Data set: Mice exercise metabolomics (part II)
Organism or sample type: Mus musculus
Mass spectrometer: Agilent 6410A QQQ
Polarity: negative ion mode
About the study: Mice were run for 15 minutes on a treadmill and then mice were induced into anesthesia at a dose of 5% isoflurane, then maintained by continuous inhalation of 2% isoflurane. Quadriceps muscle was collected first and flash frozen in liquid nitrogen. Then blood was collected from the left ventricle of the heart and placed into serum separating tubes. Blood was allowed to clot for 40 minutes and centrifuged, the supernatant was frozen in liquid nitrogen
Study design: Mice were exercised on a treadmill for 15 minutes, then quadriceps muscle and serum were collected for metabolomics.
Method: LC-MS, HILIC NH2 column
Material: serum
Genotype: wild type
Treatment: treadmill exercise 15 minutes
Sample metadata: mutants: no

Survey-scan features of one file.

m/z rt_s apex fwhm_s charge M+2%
820.516 373 8.3e3 12 1 -
812.544 374 2.8e4 12 1 21
830.498 375 7.1e3 12 1 -
791.516 376 5.5e3 11 1 21
130.054 378 3.2e4 50 1 -
599.321 378 2.1e4 13 1 10
806.499 379 1.1e5 13 1 26
143.110 380 7.0e3 12 1 -
788.545 382 1.0e5 14 1 -
786.530 386 5.1e4 13 1 -
782.498 386 4.7e3 13 1 -
619.290 387 1.2e4 13 1 -
249.039 387 7.3e3 41 - -
848.544 388 2.2e4 12 1 22
261.059 394 5.2e3 32 - -
247.043 395 1.8e4 37 - -
760.513 395 1.0e4 13 1 -
329.192 396 9.9e3 11 1 -
452.136 396 4.5e3 11 1 20
243.046 398 4.9e3 10 1 -
758.497 398 4.5e3 13 1 -
820.515 402 4.7e3 13 1 -
145.089 406 4.9e3 11 - -
129.094 407 4.8e3 10 - -
175.093 409 4.4e3 5 - -
61.990 415 4.2e3 10 - -
248.974 419 6.4e3 129 - -
285.103 420 4.3e3 173 - -
207.071 422 1.3e4 170 - -
175.044 423 1.8e4 167 - -
321.096 425 1.2e4 11 1 11
149.988 425 1.1e4 10 1 -
182.014 426 1.2e5 11 1 6
956.975 429 4.6e3 371 - -
267.075 432 2.6e4 47 - -
173.095 434 6.8e3 67 - -
115.077 434 6.6e3 10 1 -
303.051 434 5.6e3 47 - -
139.985 438 5.0e3 19 - -
242.176 450 2.2e4 12 1 -
181.068 452 5.3e3 22 - -
180.067 454 5.1e4 25 1 -
539.138 459 1.0e4 82 - -
247.041 460 2.0e4 43 - -
249.038 462 9.2e3 35 - -
261.057 462 5.4e3 46 - -
182.049 464 4.2e3 19 - -
192.067 465 4.3e3 12 - -
248.972 466 5.9e3 31 - -
181.966 466 5.4e3 12 - -
271.004 472 2.7e4 17 1 11
286.978 472 6.7e3 16 1 15
537.007 472 4.6e3 16 - -
521.033 474 1.4e4 20 1 25
646.048 474 5.1e3 20 1 35
771.063 475 9.8e3 22 1 36
896.078 478 9.2e3 23 1 39
1021.092 481 6.1e3 52 - -
117.056 486 1.0e4 12 1 -
1126.622 492 7.6e3 28 - -
1002.109 493 9.2e3 32 - -
626.063 494 2.3e4 38 1 -
625.068 494 1.7e4 36 - -
877.094 494 1.6e4 34 - -
1063.614 494 1.3e4 27 1 -
752.079 494 1.0e4 36 - -
875.097 495 5.2e4 34 - -
750.082 495 3.3e4 36 - -
1000.111 495 2.6e4 30 - -
249.023 496 2.7e5 32 1 10
499.051 496 2.2e5 38 1 20
1187.629 496 2.8e4 27 1 22
1124.623 496 1.6e4 27 1 -
937.101 496 4.6e3 27 2 -
751.078 497 5.2e4 35 - -
1061.617 497 2.2e4 28 2 -
374.036 497 2.1e4 37 - -
1188.129 497 1.8e4 26 2 -
1064.115 497 6.2e3 27 1 12
503.046 497 4.5e3 36 - -
124.008 498 3.1e6 30 1 5
874.096 498 1.9e5 33 - -
749.081 498 1.7e5 35 - -
624.066 498 9.3e4 37 - -
1124.125 498 8.2e4 29 1 -
876.093 498 6.9e4 34 - -
1186.631 498 2.3e4 27 - -
79.958 498 1.9e4 30 - -
878.090 498 1.1e4 33 - -
936.602 498 8.5e3 27 1 -
999.110 499 8.5e4 30 - -
1127.123 499 1.3e4 28 1 -
753.076 499 7.3e3 36 1 12
1187.130 500 1.6e4 28 - -
747.477 500 9.6e3 30 2 -
1003.107 500 7.6e3 32 - -
1001.108 501 3.4e4 31 - -
1146.107 509 4.8e3 48 - -
628.175 510 1.0e4 56 - -
166.017 512 1.9e4 10 1 7
